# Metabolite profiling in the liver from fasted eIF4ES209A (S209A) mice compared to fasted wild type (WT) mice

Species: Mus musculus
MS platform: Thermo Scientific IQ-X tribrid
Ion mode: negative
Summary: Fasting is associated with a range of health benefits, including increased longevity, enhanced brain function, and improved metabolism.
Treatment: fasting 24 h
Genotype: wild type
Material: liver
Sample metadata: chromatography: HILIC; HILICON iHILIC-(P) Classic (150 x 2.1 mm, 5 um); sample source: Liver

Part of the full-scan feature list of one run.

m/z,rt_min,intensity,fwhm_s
103.040,10.75,1.3e5,9
114.902,10.75,2.0e4,283
199.061,10.75,9.9e3,161
253.039,10.77,7.3e4,8
422.087,10.77,3.6e4,10
264.952,10.77,1.0e4,19
230.530,10.80,1.8e4,8
283.049,10.80,1.3e4,8
128.072,10.83,1.4e4,14
462.066,10.83,1.1e4,10
136.892,10.85,2.8e4,89
237.099,10.85,1.4e4,13
159.066,10.85,1.2e4,213
147.030,10.88,7.2e4,96
136.962,10.88,1.4e4,101
93.019,10.91,1.6e4,10
158.944,10.91,1.4e4,138
154.087,10.91,1.1e4,282
95.980,10.91,8.8e3,204
129.019,10.93,7.3e4,11
579.027,10.96,4.5e4,10
916.212,10.99,2.7e4,11
167.058,10.99,9.5e3,160
457.603,11.01,1.5e4,10
173.045,11.07,1.7e4,144
93.019,11.07,1.5e4,17
272.883,11.07,8.5e3,59
189.124,11.09,2.4e4,10
285.154,11.09,1.4e4,11
521.983,11.09,1.2e4,11
76.970,11.12,1.9e4,218
115.921,11.12,1.7e4,13
100.934,11.12,1.4e4,11
239.023,11.12,9.7e3,8
158.993,11.14,1.4e4,8
111.000,11.14,1.1e4,283
156.066,11.14,1.1e4,216
575.599,11.20,8.9e3,13
134.895,11.22,8.2e4,67
195.906,11.22,3.0e4,59
192.911,11.22,1.0e4,56
119.035,11.25,1.8e4,288
123.045,11.25,1.5e4,285
135.895,11.28,9.1e3,164
100.986,11.30,6.1e4,82
124.007,11.33,4.9e4,82
285.134,11.33,9.3e3,142
166.054,11.36,1.4e5,109
248.973,11.38,5.0e4,200
127.051,11.38,2.4e4,288
309.095,11.38,9.6e3,196
91.030,11.41,5.9e4,73
159.114,11.41,1.4e4,13
254.981,11.41,9.5e3,9
225.007,11.46,4.3e4,9
641.090,11.49,1.4e4,202
253.217,11.49,1.1e4,274
255.233,11.52,1.3e5,221
74.025,11.52,1.0e5,9
100.985,11.52,6.2e4,25
93.019,11.52,1.5e4,46
99.009,11.52,1.5e4,24
171.066,11.54,1.1e4,275
158.082,11.59,9.0e3,275
94.980,11.65,1.5e5,190
185.082,11.65,9.1e3,269
213.077,11.65,8.3e3,155
609.128,11.67,1.5e4,11
244.166,11.70,1.0e5,11
306.167,11.70,4.1e4,13
201.088,11.70,2.9e4,11
229.143,11.70,1.8e4,11
214.119,11.70,1.3e4,9
287.172,11.70,1.2e4,13
182.046,11.70,1.0e4,149
230.151,11.70,1.0e4,11
100.040,11.72,3.0e4,285
112.937,11.72,1.7e4,11
129.092,11.78,9.2e3,218
111.020,11.80,6.0e4,13
279.233,11.83,2.7e4,219
96.009,11.88,6.0e4,194
323.146,11.88,1.8e4,13
99.009,11.88,1.5e4,21
372.013,11.88,1.4e4,10
254.981,11.88,9.8e3,11
117.056,11.88,9.3e3,285
745.034,11.88,9.0e3,10
91.030,11.91,5.5e4,49
185.045,11.94,9.7e3,141
195.051,11.96,1.1e5,18
237.124,11.96,8.8e4,135
115.921,11.96,4.3e4,11
170.997,11.96,4.0e4,24
100.933,11.96,3.7e4,13
308.186,11.96,2.7e4,44
309.171,11.96,1.8e4,114
149.045,11.96,1.6e4,89
265.057,11.96,1.5e4,13
201.033,11.96,8.9e3,10
169.098,11.99,1.2e5,18
313.185,11.99,3.9e4,13
154.062,11.99,2.5e4,16
238.108,11.99,2.4e4,142
165.040,11.99,2.1e4,40
146.966,11.99,1.8e4,19
185.091,11.99,1.7e4,13
170.082,11.99,1.3e4,133
327.181,11.99,1.3e4,43
293.176,11.99,1.2e4,125
203.088,11.99,9.8e3,18
212.093,11.99,9.5e3,40
122.072,11.99,9.1e3,41
245.023,11.99,9.0e3,13
240.160,11.99,8.3e3,27
118.051,12.02,3.2e4,160
135.030,12.02,2.9e4,89
230.076,12.02,1.6e4,13
185.112,12.02,1.4e4,222
162.982,12.02,1.0e4,219
137.024,12.02,8.5e3,275
111.020,12.04,6.2e4,30
239.140,12.07,4.1e4,139
142.051,12.07,3.3e4,283
100.985,12.10,6.3e4,24
143.071,12.10,1.2e4,275
144.030,12.10,8.4e3,202
205.160,12.15,9.3e3,219
266.089,12.15,8.8e3,174
317.874,12.23,1.2e4,13
83.014,12.28,1.5e4,285
120.066,12.28,1.1e4,221
168.050,12.28,8.6e3,211
134.894,12.31,7.3e4,35
74.991,12.31,4.2e4,285
173.104,12.31,8.8e3,11
98.967,12.33,3.1e4,221
219.175,12.33,3.0e4,219
283.264,12.33,2.5e4,221
122.967,12.33,1.4e4,122
112.986,12.36,5.3e4,286
112.052,12.36,3.3e4,285
130.051,12.36,2.2e4,285
166.957,12.36,8.9e3,106
166.054,12.39,1.4e5,106
115.076,12.39,2.2e4,222
204.913,12.39,1.1e4,38
100.985,12.41,6.6e4,25
111.020,12.44,6.1e4,8
99.009,12.44,1.4e4,47
162.960,12.44,1.1e4,89
156.943,12.46,1.2e4,38
140.965,12.46,1.0e4,40
126.056,12.49,1.4e4,218
93.019,12.54,1.7e4,36
171.102,12.54,1.0e4,216
129.056,12.57,2.1e4,283
358.850,12.65,1.6e4,16
187.905,12.65,1.0e4,150
96.960,12.68,1.1e5,13
282.855,12.68,3.8e4,16
298.829,12.68,1.6e4,19
138.932,12.68,1.5e4,13
238.910,12.68,1.2e4,9
271.858,12.68,9.4e3,13
276.838,12.68,8.5e3,14
260.873,12.70,1.6e5,14
158.925,12.70,1.1e5,9
143.915,12.70,1.0e5,167
74.025,12.70,9.4e4,8
478.790,12.70,7.6e4,8
338.817,12.70,6.2e4,6
500.772,12.70,3.4e4,9
194.927,12.70,3.0e4,8
276.847,12.70,2.9e4,14
196.885,12.70,2.8e4,9
316.869,12.70,2.2e4,6
249.876,12.70,1.9e4,9
298.858,12.70,1.7e4,6
522.754,12.70,1.4e4,9
144.916,12.70,1.4e4,139
257.865,12.70,1.3e4,9
268.856,12.70,1.3e4,11
576.767,12.70,1.2e4,6
296.820,12.70,1.1e4,8
279.846,12.70,1.0e4,9
280.860,12.70,9.8e3,14
196.895,12.73,1.3e5,13
197.895,12.73,1.4e4,13
274.872,12.73,1.4e4,9
278.871,12.73,1.1e4,14
146.921,12.73,1.1e4,14
294.831,12.73,8.9e3,11
380.832,12.73,8.5e3,19
216.853,12.75,3.8e4,14
300.853,12.75,1.0e4,17
191.019,12.78,6.9e4,17
91.024,12.78,1.1e4,99
322.848,12.78,8.6e3,24
99.926,12.81,3.1e4,171
116.932,12.81,1.2e4,34
161.913,12.81,1.0e4,11
118.927,12.83,1.8e4,106
134.894,12.86,7.3e4,46
117.929,12.86,6.3e4,167
114.934,12.86,3.0e4,107
87.009,12.88,4.4e4,33
93.034,12.88,3.0e4,283
256.236,12.88,2.4e4,221
93.019,12.88,1.7e4,19
82.030,12.94,3.4e4,288
93.019,12.96,1.8e4,33
157.123,12.99,2.0e4,219
92.022,13.02,2.7e4,222
158.944,13.02,1.0e4,42
99.009,13.04,1.1e4,8
318.858,13.07,1.1e5,11
158.925,13.07,5.4e4,11
340.840,13.07,2.2e4,9
74.994,13.07,2.2e4,200
110.036,13.07,1.1e4,219
281.248,13.09,1.8e4,218
101.061,13.09,1.7e4,286
303.233,13.12,8.5e3,202
140.035,13.12,8.4e3,219
121.041,13.15,1.5e5,38
95.025,13.17,2.5e4,222
110.025,13.17,2.4e4,282
102.020,13.17,1.8e4,286
146.025,13.17,1.5e4,219
94.001,13.17,1.2e4,219
86.025,13.20,2.1e4,285
97.041,13.20,1.5e4,219
116.025,13.20,1.2e4,277
180.958,13.20,8.6e3,42
111.020,13.22,6.3e4,66
112.999,13.22,1.2e4,277
96.009,13.25,5.6e4,9
87.009,13.25,4.2e4,28
89.043,13.25,2.8e4,219
87.045,13.25,2.1e4,285
99.009,13.25,1.4e4,30
94.993,13.28,5.1e4,91
91.040,13.28,3.3e4,285
163.061,13.28,1.7e4,219
88.004,13.28,1.5e4,282
103.040,13.30,1.2e5,17
122.025,13.30,2.6e4,279
308.186,13.30,1.5e4,47
96.009,13.33,5.2e4,19
135.050,13.35,1.3e4,219
124.007,13.35,1.2e4,33
92.025,13.41,1.8e4,218
115.004,13.41,1.3e4,14
98.025,13.43,1.2e5,185
228.932,13.43,4.9e4,13
334.896,13.43,2.1e4,8
416.842,13.43,1.7e4,9
280.377,13.43,1.6e4,11
146.966,13.43,1.6e4,13
294.903,13.43,1.5e4,14
268.924,13.43,1.4e4,11
400.868,13.43,1.4e4,8
350.870,13.46,2.3e4,13
137.036,13.46,1.3e4,219
250.861,13.46,9.0e3,8
162.908,13.49,4.6e4,11
206.897,13.49,2.1e4,11
195.051,13.49,2.0e4,47
94.030,13.49,2.0e4,221
164.905,13.49,1.7e4,11
240.160,13.49,1.3e4,22
208.895,13.49,8.9e3,9
91.030,13.51,4.3e4,10
74.968,13.59,4.9e4,23
130.975,13.59,4.3e4,23
97.984,13.59,1.6e4,23
114.980,13.62,6.8e4,23
97.965,13.62,2.9e4,23
139.976,13.62,1.9e4,23
100.965,13.62,1.3e4,23
72.971,13.62,1.3e4,6
436.774,13.62,9.7e3,11
414.766,13.65,7.4e4,13
336.818,13.65,6.4e4,16
116.963,13.65,5.4e4,10
196.926,13.65,4.7e4,16
374.773,13.65,4.5e4,14
536.704,13.65,3.2e4,13
416.764,13.65,2.7e4,13
618.650,13.65,2.3e4,13
141.955,13.65,2.2e4,18
138.945,13.65,2.0e4,18
338.816,13.65,1.9e4,16
376.772,13.65,1.8e4,13
220.897,13.65,1.7e4,13
374.831,13.65,1.6e4,13
430.740,13.65,1.5e4,13
317.823,13.65,1.4e4,13
620.648,13.65,1.2e4,13
220.900,13.65,1.2e4,14
726.613,13.65,1.1e4,11
420.800,13.65,1.1e4,14
658.642,13.65,1.1e4,13
740.588,13.65,1.1e4,13
439.761,13.65,1.0e4,13
282.888,13.65,1.0e4,19
224.883,13.65,9.1e3,13
702.632,13.65,9.0e3,11
634.624,13.65,8.8e3,11
464.764,13.67,1.4e5,14
292.828,13.67,1.2e5,13
480.738,13.67,9.6e4,13
320.844,13.67,9.5e4,14
285.875,13.67,7.5e4,13
520.730,13.67,5.5e4,13
301.849,13.67,5.4e4,13
602.676,13.67,4.6e4,13
496.712,13.67,4.4e4,13
194.908,13.67,4.0e4,14
341.841,13.67,3.7e4,11
318.864,13.67,3.5e4,14
294.826,13.67,3.4e4,13
158.970,13.67,2.9e4,23
407.813,13.67,2.9e4,11
358.857,13.67,2.7e4,14
708.640,13.67,2.2e4,11
357.815,13.67,2.1e4,13
285.854,13.67,2.0e4,13
179.911,13.67,2.0e4,14
604.675,13.67,2.0e4,13
724.614,13.67,2.0e4,13
580.694,13.67,1.9e4,13
463.780,13.67,1.5e4,11
458.756,13.67,1.3e4,13
284.898,13.67,1.3e4,14
391.818,13.67,1.2e4,10
325.847,13.67,1.2e4,14
303.847,13.67,1.2e4,14
240.857,13.67,1.2e4,16
479.754,13.67,1.1e4,13
334.838,13.67,1.1e4,11
596.668,13.67,1.1e4,10
552.678,13.67,1.1e4,13
644.667,13.67,1.0e4,11
814.604,13.67,1.0e4,13
244.932,13.67,9.4e3,19
710.639,13.67,9.3e3,16
407.792,13.67,9.2e3,11
545.726,13.67,9.2e3,11
582.692,13.67,9.2e3,11
198.924,13.67,8.9e3,13
496.769,13.67,8.8e3,11
832.577,13.67,8.6e3,19
848.551,13.67,8.5e3,13
366.844,13.70,1.2e5,13
448.790,13.70,1.1e5,13
310.878,13.70,1.1e5,13
180.952,13.70,1.1e5,16
228.932,13.70,7.6e4,14
504.756,13.70,5.9e4,13
586.702,13.70,5.7e4,13
203.929,13.70,5.6e4,13
302.890,13.70,5.5e4,14
156.952,13.70,5.2e4,21
304.870,13.70,5.1e4,16
163.937,13.70,5.0e4,16
432.816,13.70,4.9e4,13
236.919,13.70,4.8e4,14
570.728,13.70,4.5e4,11
488.782,13.70,4.1e4,13
350.870,13.70,3.9e4,13
269.901,13.70,3.7e4,13
184.968,13.70,3.6e4,19
140.978,13.70,3.5e4,19
219.903,13.70,3.5e4,14
325.868,13.70,3.3e4,13
200.942,13.70,3.3e4,27
286.916,13.70,3.3e4,13
164.978,13.70,2.6e4,16
423.787,13.70,2.6e4,11
554.754,13.70,2.6e4,10
187.955,13.70,2.4e4,14
187.934,13.70,2.4e4,14
626.695,13.70,2.3e4,11
322.842,13.70,2.3e4,14
269.880,13.70,2.2e4,13
440.803,13.70,2.2e4,14
522.728,13.70,2.1e4,13
498.710,13.70,2.1e4,13
564.720,13.70,2.0e4,13
588.700,13.70,1.9e4,14
456.777,13.70,1.9e4,11
506.755,13.70,1.8e4,13
472.808,13.70,1.8e4,11
692.666,13.70,1.8e4,13
642.668,13.70,1.8e4,13
424.829,13.70,1.8e4,13
610.720,13.70,1.7e4,13
391.839,13.70,1.6e4,11
